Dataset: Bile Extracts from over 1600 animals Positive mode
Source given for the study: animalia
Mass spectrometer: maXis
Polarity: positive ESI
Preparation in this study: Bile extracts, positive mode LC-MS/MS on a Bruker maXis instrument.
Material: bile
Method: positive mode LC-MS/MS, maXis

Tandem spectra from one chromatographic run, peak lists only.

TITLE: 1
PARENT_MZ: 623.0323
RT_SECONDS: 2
m/z | norm. int.
269.938 | 0.05
287.946 | 0.05
289.944 | 0.08
329.957 | 0.06
331.953 | 0.13
351.960 | 0.09
352.944 | 0.05
353.953 | 0.05
393.970 | 0.23
395.969 | 0.05
413.977 | 0.16
415.971 | 0.15
455.987 | 0.20
457.983 | 0.07
475.995 | 0.25
477.990 | 0.47
478.988 | 0.06
540.006 | 1.00
541.008 | 0.12
558.017 | 0.37
559.021 | 0.05
623.031 | 0.88

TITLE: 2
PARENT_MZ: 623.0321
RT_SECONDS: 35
m/z | norm. int.
289.942 | 0.09
290.925 | 0.05
291.938 | 0.07
329.955 | 0.05
331.954 | 0.13
333.946 | 0.04
351.956 | 0.09
353.954 | 0.06
373.962 | 0.05
393.971 | 0.24
395.967 | 0.05
413.975 | 0.17
415.971 | 0.18
455.987 | 0.18
457.982 | 0.08
475.993 | 0.23
477.989 | 0.39
478.983 | 0.05
540.005 | 1.00
541.007 | 0.11
558.016 | 0.32
623.032 | 0.93

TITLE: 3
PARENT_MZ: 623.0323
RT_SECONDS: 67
m/z | norm. int.
269.936 | 0.04
287.946 | 0.05
289.941 | 0.09
329.959 | 0.05
331.954 | 0.11
333.948 | 0.04
351.962 | 0.09
353.957 | 0.05
373.961 | 0.04
393.969 | 0.22
395.970 | 0.04
413.974 | 0.13
415.970 | 0.13
455.987 | 0.20
457.979 | 0.06
475.995 | 0.24
477.990 | 0.37
478.988 | 0.05
540.006 | 1.00
541.009 | 0.11
558.017 | 0.30
623.031 | 0.81

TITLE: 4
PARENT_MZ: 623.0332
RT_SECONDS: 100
m/z | norm. int.
125.991 | 0.05
269.939 | 0.05
287.948 | 0.05
289.943 | 0.08
291.941 | 0.06
331.952 | 0.13
351.957 | 0.09
353.957 | 0.06
373.964 | 0.06
393.970 | 0.27
395.967 | 0.05
413.979 | 0.16
415.972 | 0.16
455.988 | 0.21
457.979 | 0.07
475.994 | 0.25
477.990 | 0.43
540.007 | 1.00
541.009 | 0.11
558.018 | 0.33
559.020 | 0.06
623.031 | 0.89

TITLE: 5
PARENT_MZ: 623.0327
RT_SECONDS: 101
m/z | norm. int.
287.947 | 0.06
289.944 | 0.08
290.928 | 0.06
329.954 | 0.04
331.951 | 0.10
333.949 | 0.05
351.961 | 0.09
353.957 | 0.04
373.960 | 0.05
393.970 | 0.24
413.976 | 0.15
415.972 | 0.15
455.986 | 0.21
457.985 | 0.07
475.995 | 0.26
477.988 | 0.39
478.987 | 0.05
540.006 | 1.00
541.013 | 0.13
558.019 | 0.33
559.018 | 0.06
623.032 | 0.96

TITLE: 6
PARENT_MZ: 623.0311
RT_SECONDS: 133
m/z | norm. int.
125.991 | 0.05
287.948 | 0.06
289.944 | 0.09
291.934 | 0.05
331.952 | 0.12
333.950 | 0.05
351.958 | 0.09
353.952 | 0.06
373.964 | 0.05
393.970 | 0.27
413.976 | 0.15
415.972 | 0.15
455.986 | 0.20
457.986 | 0.08
475.995 | 0.27
477.989 | 0.38
478.990 | 0.05
540.006 | 1.00
541.010 | 0.11
558.017 | 0.36
559.022 | 0.05
623.033 | 0.91

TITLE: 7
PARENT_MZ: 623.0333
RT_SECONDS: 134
m/z | norm. int.
269.939 | 0.05
289.946 | 0.09
291.938 | 0.05
329.961 | 0.05
331.955 | 0.11
333.951 | 0.05
351.960 | 0.10
352.942 | 0.05
353.953 | 0.05
373.966 | 0.06
393.970 | 0.26
413.979 | 0.15
415.972 | 0.16
455.988 | 0.20
457.984 | 0.05
475.991 | 0.22
477.988 | 0.43
478.984 | 0.05
540.006 | 1.00
541.007 | 0.13
558.018 | 0.38
623.030 | 0.95

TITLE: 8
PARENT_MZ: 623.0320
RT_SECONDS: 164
m/z | norm. int.
125.991 | 0.05
287.948 | 0.05
289.944 | 0.08
290.926 | 0.06
291.940 | 0.07
331.952 | 0.12
351.959 | 0.11
353.956 | 0.06
373.963 | 0.06
393.970 | 0.22
395.963 | 0.05
413.974 | 0.16
415.972 | 0.13
455.987 | 0.22
457.983 | 0.07
475.994 | 0.24
477.988 | 0.40
478.984 | 0.07
540.005 | 1.00
541.010 | 0.11
558.017 | 0.35
623.031 | 0.91

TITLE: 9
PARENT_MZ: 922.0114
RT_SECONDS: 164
m/z | norm. int.
301.068 | 0.03
301.128 | 0.01
301.161 | 0.01
644.042 | 0.01
677.971 | 0.01
789.962 | 0.03
790.014 | 0.02
790.957 | 0.01
922.016 | 1.00

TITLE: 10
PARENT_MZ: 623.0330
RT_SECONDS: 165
m/z | norm. int.
269.937 | 0.06
289.944 | 0.08
290.925 | 0.05
291.939 | 0.05
329.955 | 0.06
331.954 | 0.14
351.960 | 0.10
352.944 | 0.04
353.953 | 0.05
373.963 | 0.05
393.970 | 0.25
413.977 | 0.16
415.973 | 0.15
455.986 | 0.19
457.984 | 0.08
475.992 | 0.24
477.990 | 0.40
478.979 | 0.06
540.007 | 1.00
541.010 | 0.12
558.018 | 0.34
623.034 | 0.82

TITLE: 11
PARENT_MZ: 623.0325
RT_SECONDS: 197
m/z | norm. int.
287.947 | 0.04
289.945 | 0.10
290.926 | 0.05
291.939 | 0.05
329.957 | 0.05
331.953 | 0.13
333.947 | 0.04
351.959 | 0.09
373.965 | 0.06
393.969 | 0.26
413.977 | 0.14
415.972 | 0.14
455.989 | 0.19
457.986 | 0.08
475.994 | 0.24
477.990 | 0.38
478.992 | 0.04
540.005 | 1.00
541.008 | 0.10
558.018 | 0.34
559.014 | 0.05
623.032 | 0.88

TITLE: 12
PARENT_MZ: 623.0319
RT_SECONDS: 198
m/z | norm. int.
269.938 | 0.05
289.942 | 0.09
290.927 | 0.06
311.946 | 0.05
329.957 | 0.05
331.951 | 0.14
333.950 | 0.06
351.959 | 0.10
353.953 | 0.06
393.971 | 0.25
395.969 | 0.05
413.976 | 0.17
415.973 | 0.15
416.956 | 0.05
455.989 | 0.20
457.983 | 0.07
475.994 | 0.24
477.990 | 0.47
540.005 | 1.00
541.006 | 0.13
558.018 | 0.35
623.031 | 0.87

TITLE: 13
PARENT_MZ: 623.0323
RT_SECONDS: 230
m/z | norm. int.
269.941 | 0.05
287.948 | 0.06
289.942 | 0.09
290.927 | 0.04
329.961 | 0.05
331.955 | 0.13
351.958 | 0.10
373.965 | 0.05
393.971 | 0.22
395.963 | 0.05
413.976 | 0.15
415.972 | 0.13
416.960 | 0.04
455.988 | 0.20
457.984 | 0.07
475.994 | 0.22
477.990 | 0.34
478.983 | 0.04
540.006 | 1.00
541.010 | 0.13
558.017 | 0.33
623.031 | 0.87

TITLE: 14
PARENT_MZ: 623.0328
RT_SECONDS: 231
m/z | norm. int.
269.941 | 0.05
287.947 | 0.05
289.944 | 0.08
290.927 | 0.05
291.942 | 0.05
331.952 | 0.14
351.960 | 0.11
353.950 | 0.05
373.955 | 0.04
393.970 | 0.27
395.962 | 0.05
413.976 | 0.15
415.973 | 0.14
455.986 | 0.21
457.988 | 0.06
475.996 | 0.23
477.990 | 0.39
478.982 | 0.06
540.007 | 1.00
541.013 | 0.12
558.016 | 0.35
623.031 | 0.87

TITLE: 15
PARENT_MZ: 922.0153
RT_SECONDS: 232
m/z | norm. int.
210.084 | 0.01
301.129 | 0.01
459.240 | 0.01
478.872 | 0.01
678.005 | 0.02
744.512 | 0.01
790.006 | 0.03
790.983 | 0.02
922.013 | 1.00

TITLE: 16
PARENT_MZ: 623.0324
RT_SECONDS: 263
m/z | norm. int.
269.937 | 0.05
287.947 | 0.06
289.944 | 0.08
290.926 | 0.05
329.957 | 0.05
331.952 | 0.13
351.958 | 0.10
353.954 | 0.06
373.962 | 0.05
393.971 | 0.29
395.967 | 0.05
413.977 | 0.18
415.973 | 0.17
455.989 | 0.23
457.977 | 0.06
475.994 | 0.26
477.989 | 0.42
478.984 | 0.06
540.005 | 1.00
541.008 | 0.12
558.019 | 0.37
623.032 | 0.87

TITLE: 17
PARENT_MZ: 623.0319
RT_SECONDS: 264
m/z | norm. int.
287.942 | 0.05
289.944 | 0.06
290.924 | 0.05
291.937 | 0.05
311.950 | 0.04
331.954 | 0.13
333.948 | 0.04
351.958 | 0.10
353.957 | 0.05
393.971 | 0.24
413.974 | 0.16
415.972 | 0.14
455.983 | 0.20
457.987 | 0.06
475.991 | 0.18
477.988 | 0.40
478.992 | 0.05
540.007 | 1.00
541.014 | 0.12
558.014 | 0.36
559.020 | 0.05
623.033 | 0.89

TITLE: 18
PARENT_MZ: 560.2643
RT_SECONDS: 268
m/z | norm. int.
328.967 | 0.03
442.544 | 0.03
535.206 | 0.04
540.187 | 0.04
543.272 | 0.04
554.226 | 0.03
557.223 | 0.05
560.258 | 1.00

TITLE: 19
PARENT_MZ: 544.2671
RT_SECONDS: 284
m/z | norm. int.
140.068 | 0.04
175.151 | 0.01
297.197 | 0.01
412.508 | 0.02
508.238 | 0.02
518.224 | 0.01
520.232 | 0.02
526.164 | 0.01
526.248 | 0.06
527.250 | 0.02
538.219 | 0.02
538.263 | 0.04
542.236 | 0.03
544.267 | 1.00

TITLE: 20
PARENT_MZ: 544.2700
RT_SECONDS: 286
m/z | norm. int.
132.868 | 0.03
228.103 | 0.02
242.011 | 0.04
295.006 | 0.02
337.136 | 0.03
510.718 | 0.03
511.202 | 0.02
516.183 | 0.03
526.212 | 0.03
526.260 | 0.07
527.254 | 0.03
538.245 | 0.03
542.238 | 0.03
544.264 | 1.00

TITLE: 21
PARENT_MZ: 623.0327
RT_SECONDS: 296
m/z | norm. int.
269.936 | 0.06
287.945 | 0.04
289.943 | 0.07
290.928 | 0.05
331.952 | 0.12
351.959 | 0.07
353.944 | 0.04
391.972 | 0.05
393.970 | 0.20
413.976 | 0.14
415.972 | 0.17
416.959 | 0.04
455.985 | 0.18
457.987 | 0.05
475.991 | 0.20
477.989 | 0.37
478.978 | 0.06
540.008 | 1.00
541.009 | 0.11
558.017 | 0.29
559.018 | 0.05
623.034 | 0.74

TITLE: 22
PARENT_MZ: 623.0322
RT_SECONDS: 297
m/z | norm. int.
247.930 | 0.05
287.947 | 0.05
289.940 | 0.06
290.928 | 0.07
329.957 | 0.05
331.953 | 0.14
351.957 | 0.10
353.958 | 0.06
393.970 | 0.24
413.978 | 0.15
415.972 | 0.16
416.956 | 0.05
455.986 | 0.23
457.978 | 0.07
475.992 | 0.24
477.988 | 0.37
539.922 | 0.07
540.007 | 1.00
541.010 | 0.13
558.017 | 0.31
559.024 | 0.05
623.031 | 0.84

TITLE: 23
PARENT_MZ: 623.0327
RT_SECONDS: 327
m/z | norm. int.
287.944 | 0.06
289.941 | 0.08
290.929 | 0.07
329.957 | 0.05
331.951 | 0.12
351.956 | 0.06
352.945 | 0.06
353.950 | 0.06
393.970 | 0.28
395.966 | 0.05
413.938 | 0.05
413.975 | 0.17
415.973 | 0.14
455.987 | 0.14
457.982 | 0.05
475.995 | 0.22
477.987 | 0.44
540.006 | 1.00
541.002 | 0.14
558.016 | 0.30
559.020 | 0.05
623.032 | 0.92

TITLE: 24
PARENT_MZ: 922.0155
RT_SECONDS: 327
m/z | norm. int.
274.893 | 0.02
301.157 | 0.03
349.034 | 0.02
366.140 | 0.03
587.325 | 0.02
588.321 | 0.02
708.204 | 0.02
731.210 | 0.02
740.128 | 0.02
790.006 | 0.04
804.718 | 0.02
911.361 | 0.02
922.019 | 1.00

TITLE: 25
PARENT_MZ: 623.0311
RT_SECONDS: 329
m/z | norm. int.
125.989 | 0.05
269.937 | 0.05
287.944 | 0.04
289.944 | 0.08
291.940 | 0.04
331.952 | 0.11
333.951 | 0.05
351.956 | 0.10
373.967 | 0.05
393.967 | 0.21
413.975 | 0.14
415.970 | 0.16
455.985 | 0.21
457.980 | 0.07
475.993 | 0.24
477.991 | 0.43
478.985 | 0.07
540.006 | 1.00
541.014 | 0.13
558.016 | 0.34
559.023 | 0.06
623.033 | 0.94

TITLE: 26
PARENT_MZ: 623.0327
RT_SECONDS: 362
m/z | norm. int.
287.943 | 0.06
290.931 | 0.05
331.954 | 0.14
333.949 | 0.05
351.960 | 0.09
352.943 | 0.06
353.951 | 0.05
391.973 | 0.05
393.971 | 0.21
413.978 | 0.19
415.969 | 0.20
455.986 | 0.22
457.983 | 0.06
475.994 | 0.28
477.988 | 0.45
478.983 | 0.06
539.882 | 0.05
540.005 | 1.00
541.011 | 0.11
558.013 | 0.33
559.021 | 0.07
623.034 | 0.97

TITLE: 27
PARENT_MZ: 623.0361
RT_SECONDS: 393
m/z | norm. int.
125.990 | 0.05
204.974 | 0.06
269.941 | 0.06
289.944 | 0.10
291.935 | 0.05
331.956 | 0.10
351.954 | 0.09
393.971 | 0.23
395.966 | 0.05
413.975 | 0.11
415.970 | 0.13
455.986 | 0.18
457.976 | 0.05
475.993 | 0.29
477.991 | 0.30
478.983 | 0.08
539.887 | 0.06
540.005 | 1.00
541.010 | 0.13
558.015 | 0.38
559.020 | 0.05
623.029 | 0.96

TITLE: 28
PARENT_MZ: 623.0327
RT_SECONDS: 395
m/z | norm. int.
125.994 | 0.07
247.930 | 0.05
269.941 | 0.05
289.944 | 0.10
329.961 | 0.05
331.949 | 0.10
333.946 | 0.04
351.958 | 0.12
393.968 | 0.24
413.975 | 0.19
415.970 | 0.12
455.988 | 0.25
457.955 | 0.05
457.986 | 0.05
475.991 | 0.18
477.988 | 0.38
478.996 | 0.05
540.004 | 0.99
541.014 | 0.11
558.010 | 0.35
559.022 | 0.05
623.032 | 1.00

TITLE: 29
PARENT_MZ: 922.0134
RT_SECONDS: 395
m/z | norm. int.
158.964 | 0.05
226.952 | 0.08
241.063 | 0.04
301.139 | 0.78
302.110 | 0.05
302.145 | 0.23
381.111 | 0.05
453.955 | 0.04
643.957 | 0.05
644.011 | 0.14
922.019 | 1.00

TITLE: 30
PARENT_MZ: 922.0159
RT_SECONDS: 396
m/z | norm. int.
134.999 | 0.05
301.137 | 0.32
302.131 | 0.07
302.151 | 0.07
388.869 | 0.03
790.014 | 0.04
922.011 | 1.00

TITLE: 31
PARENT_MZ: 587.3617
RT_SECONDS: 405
m/z | norm. int.
162.014 | 0.04
221.147 | 0.05
245.069 | 0.06
263.951 | 0.04
301.141 | 1.00
302.138 | 0.09
303.151 | 0.06
309.205 | 0.38
310.211 | 0.18
311.222 | 0.09
311.268 | 0.04
413.970 | 0.06
557.976 | 0.05
558.037 | 0.04

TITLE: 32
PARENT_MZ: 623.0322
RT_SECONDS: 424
m/z | norm. int.
204.971 | 0.06
267.935 | 0.06
269.934 | 0.08
287.947 | 0.07
289.936 | 0.07
309.954 | 0.05
331.953 | 0.15
351.957 | 0.14
352.942 | 0.06
373.960 | 0.07
393.969 | 0.30
413.974 | 0.14
415.975 | 0.18
455.984 | 0.21
457.987 | 0.09
475.994 | 0.27
477.991 | 0.40
478.989 | 0.06
540.005 | 1.00
541.020 | 0.11
558.019 | 0.28
623.032 | 0.94

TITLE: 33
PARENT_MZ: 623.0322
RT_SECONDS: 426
m/z | norm. int.
267.935 | 0.04
269.935 | 0.05
287.950 | 0.05
289.943 | 0.06
290.929 | 0.05
311.953 | 0.05
331.954 | 0.13
351.955 | 0.10
373.956 | 0.04
393.972 | 0.23
413.977 | 0.15
415.970 | 0.18
455.990 | 0.18
457.981 | 0.06
475.994 | 0.20
477.988 | 0.33
478.992 | 0.05
539.897 | 0.05
540.006 | 1.00
541.009 | 0.16
558.013 | 0.31
623.028 | 0.83

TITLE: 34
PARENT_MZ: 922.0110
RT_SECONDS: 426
m/z | norm. int.
184.071 | 0.10
228.960 | 0.06
270.971 | 0.07
301.141 | 0.25
302.083 | 0.05
302.151 | 0.13
495.952 | 0.05
531.253 | 0.09
569.109 | 0.05
705.008 | 0.05
725.534 | 0.06
731.260 | 0.07
736.816 | 0.05
922.017 | 1.00

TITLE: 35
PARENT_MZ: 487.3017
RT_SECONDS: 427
m/z | norm. int.
132.981 | 0.04
158.058 | 0.05
181.029 | 0.05
184.076 | 0.11
216.925 | 0.06
263.043 | 0.50
264.045 | 0.08
319.037 | 0.06
319.108 | 0.85
320.100 | 0.16
320.123 | 0.14
375.085 | 0.07
375.168 | 1.00
376.180 | 0.20
377.181 | 0.08

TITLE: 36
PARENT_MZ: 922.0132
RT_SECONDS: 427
m/z | norm. int.
301.103 | 0.05
301.141 | 0.21
302.134 | 0.12
464.780 | 0.04
531.263 | 0.06
678.957 | 0.07
723.495 | 0.04
922.013 | 1.00

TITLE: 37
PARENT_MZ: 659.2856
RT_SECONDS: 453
m/z | norm. int.
135.003 | 0.03
161.031 | 0.03
184.075 | 0.03
185.051 | 0.03
190.923 | 0.03
200.948 | 0.03
344.757 | 0.03
368.850 | 0.03
391.141 | 0.03
609.436 | 0.03
659.284 | 1.00

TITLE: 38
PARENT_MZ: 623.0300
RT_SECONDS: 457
m/z | norm. int.
125.994 | 0.05
269.938 | 0.06
287.947 | 0.10
289.938 | 0.12
290.930 | 0.05
329.956 | 0.09
331.953 | 0.11
351.962 | 0.10
353.957 | 0.06
354.948 | 0.06
373.954 | 0.06
393.968 | 0.23
413.977 | 0.18
415.973 | 0.14
455.987 | 0.15
457.990 | 0.07
475.997 | 0.21
477.986 | 0.38
540.005 | 1.00
541.003 | 0.09
558.015 | 0.25
623.028 | 0.79

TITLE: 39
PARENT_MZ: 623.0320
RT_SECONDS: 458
m/z | norm. int.
287.950 | 0.06
289.941 | 0.09
290.923 | 0.06
291.938 | 0.07
292.922 | 0.07
329.957 | 0.08
331.952 | 0.12
351.969 | 0.11
373.960 | 0.07
393.967 | 0.28
411.986 | 0.07
413.972 | 0.21
415.972 | 0.14
455.989 | 0.25
457.988 | 0.09
475.992 | 0.26
477.991 | 0.49
540.007 | 1.00
541.000 | 0.13
558.015 | 0.35
559.019 | 0.07
623.031 | 0.82

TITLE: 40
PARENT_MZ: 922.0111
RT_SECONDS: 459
m/z | norm. int.
135.004 | 0.04
200.951 | 0.07
216.093 | 0.06
216.913 | 0.05
226.950 | 0.07
256.805 | 0.04
301.135 | 0.07
360.938 | 0.05
378.911 | 0.06
463.172 | 0.06
922.014 | 1.00

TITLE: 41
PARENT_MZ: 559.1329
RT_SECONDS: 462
m/z | norm. int.
158.963 | 0.04
201.118 | 0.03
381.279 | 0.04
421.246 | 0.04
559.130 | 1.00

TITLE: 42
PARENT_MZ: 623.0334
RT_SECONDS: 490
m/z | norm. int.
226.953 | 0.07
274.929 | 0.07
287.947 | 0.07
289.939 | 0.10
290.918 | 0.07
311.940 | 0.07
331.957 | 0.17
351.951 | 0.11
393.969 | 0.25
395.966 | 0.07
411.973 | 0.08
413.976 | 0.14
415.974 | 0.18
455.988 | 0.20
457.942 | 0.07
457.982 | 0.09
475.991 | 0.25
477.983 | 0.33
540.006 | 1.00
541.008 | 0.14
558.013 | 0.36
623.031 | 0.80

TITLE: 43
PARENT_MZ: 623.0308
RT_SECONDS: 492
m/z | norm. int.
125.989 | 0.07
204.977 | 0.06
226.951 | 0.06
245.942 | 0.08
289.943 | 0.09
291.933 | 0.09
331.952 | 0.15
349.966 | 0.07
351.968 | 0.08
373.958 | 0.07
391.974 | 0.07
393.969 | 0.28
413.978 | 0.11
414.965 | 0.07
415.974 | 0.12
455.978 | 0.22
475.998 | 0.30
477.993 | 0.41
540.008 | 0.98
541.006 | 0.12
558.016 | 0.27
623.031 | 1.00

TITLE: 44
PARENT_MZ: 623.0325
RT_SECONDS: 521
m/z | norm. int.
158.967 | 0.14
204.966 | 0.08
216.924 | 0.15
226.951 | 0.13
269.931 | 0.09
287.942 | 0.12
331.962 | 0.09
332.937 | 0.09
352.940 | 0.11
373.966 | 0.11
393.975 | 0.22
413.970 | 0.14
415.950 | 0.14
415.973 | 0.15
455.989 | 0.23
457.987 | 0.09
475.990 | 0.34
477.988 | 0.51
540.009 | 0.94
541.001 | 0.21
558.022 | 0.45
623.027 | 1.00

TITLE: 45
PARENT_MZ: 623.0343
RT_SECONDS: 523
m/z | norm. int.
158.967 | 0.13
216.918 | 0.14
226.950 | 0.22
289.948 | 0.08
331.959 | 0.18
333.950 | 0.08
349.968 | 0.08
351.966 | 0.11
393.966 | 0.30
413.973 | 0.12
415.935 | 0.08
415.969 | 0.20
455.989 | 0.34
457.980 | 0.10
475.998 | 0.23
477.990 | 0.50
478.979 | 0.15
540.000 | 1.00
541.013 | 0.17
558.017 | 0.41
559.025 | 0.08
623.035 | 0.93

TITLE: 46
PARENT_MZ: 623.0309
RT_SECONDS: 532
m/z | norm. int.
158.963 | 0.14
216.922 | 0.17
226.950 | 0.20
287.952 | 0.10
289.944 | 0.11
291.930 | 0.09
329.956 | 0.10
331.935 | 0.12
333.951 | 0.11
351.954 | 0.18
393.970 | 0.30
413.973 | 0.28
415.971 | 0.18
455.977 | 0.30
475.986 | 0.21
477.991 | 0.45
539.917 | 0.11
540.005 | 1.00
541.010 | 0.18
557.968 | 0.10
558.023 | 0.37
623.030 | 0.78

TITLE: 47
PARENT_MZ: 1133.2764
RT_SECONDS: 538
m/z | norm. int.
200.942 | 0.06
211.033 | 0.06
216.909 | 0.11
218.916 | 0.10
226.950 | 0.58
239.065 | 0.07
239.098 | 0.08
259.159 | 0.06
294.943 | 0.07
299.040 | 0.09
336.932 | 0.06
355.069 | 0.12
356.066 | 0.10
362.917 | 0.07
404.922 | 0.06
530.848 | 0.07
552.721 | 0.06
564.789 | 0.07
616.817 | 0.06
804.550 | 0.07
810.553 | 0.06
1133.274 | 1.00

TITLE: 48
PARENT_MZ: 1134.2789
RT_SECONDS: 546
m/z | norm. int.
135.001 | 0.06
158.966 | 0.15
200.958 | 0.05
206.894 | 0.05
216.923 | 0.05
225.050 | 0.05
226.920 | 0.09
226.952 | 0.58
227.956 | 0.05
239.098 | 0.05
240.090 | 0.07
270.979 | 0.05
312.036 | 0.06
352.892 | 0.05
355.054 | 0.05
410.853 | 0.10
420.887 | 0.06
452.836 | 0.05
594.754 | 0.05
700.528 | 0.05
804.563 | 0.05
1134.273 | 1.00

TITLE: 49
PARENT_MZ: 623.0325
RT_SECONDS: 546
m/z | norm. int.
158.965 | 0.39
204.969 | 0.18
216.920 | 0.46
218.921 | 0.20
226.952 | 0.71
284.919 | 0.12
291.941 | 0.13
331.957 | 0.21
373.940 | 0.13
393.965 | 0.20
413.980 | 0.25
415.977 | 0.22
455.953 | 0.18
455.979 | 0.28
475.987 | 0.38
477.998 | 0.47
539.936 | 0.20
540.007 | 1.00
540.989 | 0.22
557.919 | 0.12
558.016 | 0.46
623.033 | 0.85

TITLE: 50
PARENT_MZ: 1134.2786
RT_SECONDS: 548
m/z | norm. int.
158.964 | 0.15
200.953 | 0.07
209.007 | 0.04
216.923 | 0.13
218.905 | 0.06
226.952 | 0.31
239.090 | 0.08
241.068 | 0.06
250.989 | 0.04
294.902 | 0.04
294.926 | 0.04
352.901 | 0.04
355.082 | 0.04
361.012 | 0.04
430.907 | 0.05
452.990 | 0.04
598.778 | 0.03
598.854 | 0.05
660.834 | 0.04
666.854 | 0.04
762.858 | 0.04
1134.275 | 1.00

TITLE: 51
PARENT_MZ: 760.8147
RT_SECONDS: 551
m/z | norm. int.
104.111 | 0.05
135.002 | 0.08
158.964 | 0.22
181.023 | 0.05
184.074 | 0.72
185.065 | 0.05
200.954 | 0.12
206.889 | 0.06
216.921 | 0.64
218.030 | 0.05
218.919 | 0.28
226.899 | 0.05
226.950 | 1.00
243.941 | 0.06
264.969 | 0.05
294.941 | 0.06
302.004 | 0.05
342.864 | 0.04
352.890 | 0.26
362.928 | 0.12
420.874 | 0.12
422.869 | 0.07

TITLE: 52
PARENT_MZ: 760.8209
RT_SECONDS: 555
m/z | norm. int.
158.965 | 0.14
184.074 | 0.23
190.923 | 0.05
200.954 | 0.18
206.885 | 0.06
216.920 | 0.75
217.929 | 0.05
218.919 | 0.21
222.883 | 0.05
226.950 | 1.00
294.885 | 0.04
294.911 | 0.05
352.895 | 0.08
353.921 | 0.04
354.889 | 0.05
362.918 | 0.05
420.886 | 0.10
757.507 | 0.05
757.545 | 0.05

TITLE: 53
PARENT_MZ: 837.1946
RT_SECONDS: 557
m/z | norm. int.
158.969 | 0.10
176.065 | 0.15
200.956 | 0.19
206.887 | 0.11
216.920 | 0.29
226.048 | 0.08
226.953 | 0.65
232.898 | 0.07
239.091 | 0.29
281.051 | 0.08
294.939 | 0.15
299.043 | 0.21
299.068 | 0.16
301.048 | 0.07
312.044 | 0.07
355.072 | 0.11
356.064 | 0.12
357.071 | 0.10
362.926 | 0.31
386.859 | 0.08
430.922 | 0.09
837.203 | 1.00

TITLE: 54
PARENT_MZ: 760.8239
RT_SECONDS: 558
m/z | norm. int.
134.018 | 0.04
158.965 | 0.21
175.034 | 0.04
184.076 | 0.40
200.953 | 0.07
216.893 | 0.05
216.923 | 0.37
217.928 | 0.05
218.923 | 0.21
226.953 | 1.00
248.890 | 0.05
294.933 | 0.09
352.901 | 0.18
354.895 | 0.05
390.773 | 0.04
420.877 | 0.07
422.017 | 0.05
422.879 | 0.05
423.883 | 0.05

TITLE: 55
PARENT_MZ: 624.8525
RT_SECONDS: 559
m/z | norm. int.
158.964 | 0.15
216.922 | 0.22
226.951 | 0.29
393.965 | 0.05
455.981 | 0.06
475.985 | 0.07
477.991 | 0.07
540.011 | 0.14
541.002 | 0.05
558.007 | 0.06
621.943 | 0.11
622.031 | 1.00
623.035 | 0.23

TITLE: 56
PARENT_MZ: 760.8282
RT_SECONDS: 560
m/z | norm. int.
158.962 | 0.25
184.071 | 0.41
185.083 | 0.09
200.949 | 0.16
206.869 | 0.06
216.921 | 0.80
218.920 | 0.43
226.949 | 1.00
241.067 | 0.16
284.914 | 0.07
286.054 | 0.05
294.931 | 0.06
312.035 | 0.06
342.870 | 0.05
352.896 | 0.11
354.896 | 0.11
362.934 | 0.11
420.839 | 0.06
420.879 | 0.13
422.877 | 0.05
430.912 | 0.06
488.879 | 0.06

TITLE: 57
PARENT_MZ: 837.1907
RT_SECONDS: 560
m/z | norm. int.
158.960 | 0.13
167.056 | 0.08
200.949 | 0.17
206.898 | 0.07
216.919 | 0.16
218.916 | 0.12
226.949 | 1.00
239.083 | 0.17
240.098 | 0.07
294.891 | 0.06
299.058 | 0.09
300.050 | 0.10
301.067 | 0.09
312.040 | 0.07
357.065 | 0.07
359.019 | 0.07
359.998 | 0.06
360.033 | 0.07
362.930 | 0.17
430.897 | 0.10
430.918 | 0.11
444.799 | 0.06

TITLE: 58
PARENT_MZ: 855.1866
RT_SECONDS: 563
m/z | norm. int.
158.950 | 0.20
190.919 | 0.13
200.957 | 0.31
206.890 | 0.11
216.892 | 0.10
216.923 | 0.40
218.923 | 0.21
226.951 | 1.00
258.907 | 0.12
264.861 | 0.13
266.844 | 0.11
270.976 | 0.11
310.934 | 0.13
336.918 | 0.12
352.894 | 0.18
376.812 | 0.14
378.916 | 0.21
381.287 | 0.13
386.846 | 0.13
402.828 | 0.11
468.809 | 0.10
536.799 | 0.13

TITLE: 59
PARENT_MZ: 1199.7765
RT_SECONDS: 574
m/z | norm. int.
125.065 | 0.03
158.958 | 0.05
200.951 | 0.03
216.922 | 0.09
226.952 | 0.20
286.900 | 0.03
292.830 | 0.03
294.942 | 0.03
336.920 | 0.03
342.874 | 0.03
352.924 | 0.03
362.922 | 0.05
404.975 | 0.03
420.882 | 0.04
530.872 | 0.04
585.925 | 0.03
588.818 | 0.03
599.864 | 0.03
724.791 | 0.03
1197.775 | 0.03
1199.775 | 1.00

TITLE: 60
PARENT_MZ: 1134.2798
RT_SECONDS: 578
m/z | norm. int.
158.965 | 0.17
176.060 | 0.08
200.953 | 0.06
216.922 | 0.13
226.949 | 0.44
239.092 | 0.05
299.037 | 0.06
336.898 | 0.04
355.018 | 0.04
355.070 | 0.05
356.069 | 0.09
358.052 | 0.04
362.924 | 0.05
386.862 | 0.05
420.882 | 0.05
452.841 | 0.05
454.835 | 0.05
478.849 | 0.05
488.870 | 0.07
566.909 | 0.05
722.713 | 0.05
1134.269 | 1.00

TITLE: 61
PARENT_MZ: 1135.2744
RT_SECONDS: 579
m/z | norm. int.
158.959 | 0.11
216.924 | 0.12
218.919 | 0.05
226.953 | 0.24
227.958 | 0.07
239.093 | 0.09
240.091 | 0.06
241.078 | 0.05
352.896 | 0.08
394.897 | 0.09
412.861 | 0.06
429.095 | 0.05
433.091 | 0.05
488.877 | 0.10
546.820 | 0.07
592.825 | 0.05
664.773 | 0.05
883.742 | 0.05
1133.036 | 0.05
1133.124 | 0.09
1133.279 | 0.84
1135.275 | 1.00

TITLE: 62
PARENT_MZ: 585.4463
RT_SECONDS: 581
m/z | norm. int.
107.967 | 0.04
135.005 | 0.07
158.964 | 0.12
175.026 | 0.06
176.065 | 0.08
190.920 | 0.09
196.866 | 0.05
200.955 | 0.10
203.058 | 0.04
216.922 | 0.04
226.949 | 0.11
244.952 | 0.04
248.886 | 0.04
256.235 | 0.04
258.970 | 0.04
333.158 | 0.05
384.851 | 0.05
385.191 | 0.04
501.380 | 0.04
529.391 | 0.17
585.449 | 1.00

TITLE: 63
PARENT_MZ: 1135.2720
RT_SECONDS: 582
m/z | norm. int.
158.965 | 0.13
200.948 | 0.08
216.928 | 0.14
226.949 | 0.59
239.090 | 0.06
294.934 | 0.08
344.888 | 0.06
352.892 | 0.09
357.044 | 0.06
361.041 | 0.05
362.925 | 0.06
410.868 | 0.06
420.888 | 0.18
429.088 | 0.06
464.825 | 0.05
536.793 | 0.06
538.802 | 0.05
658.808 | 0.05
666.877 | 0.05
1133.127 | 0.11
1133.274 | 1.00
1135.265 | 0.85
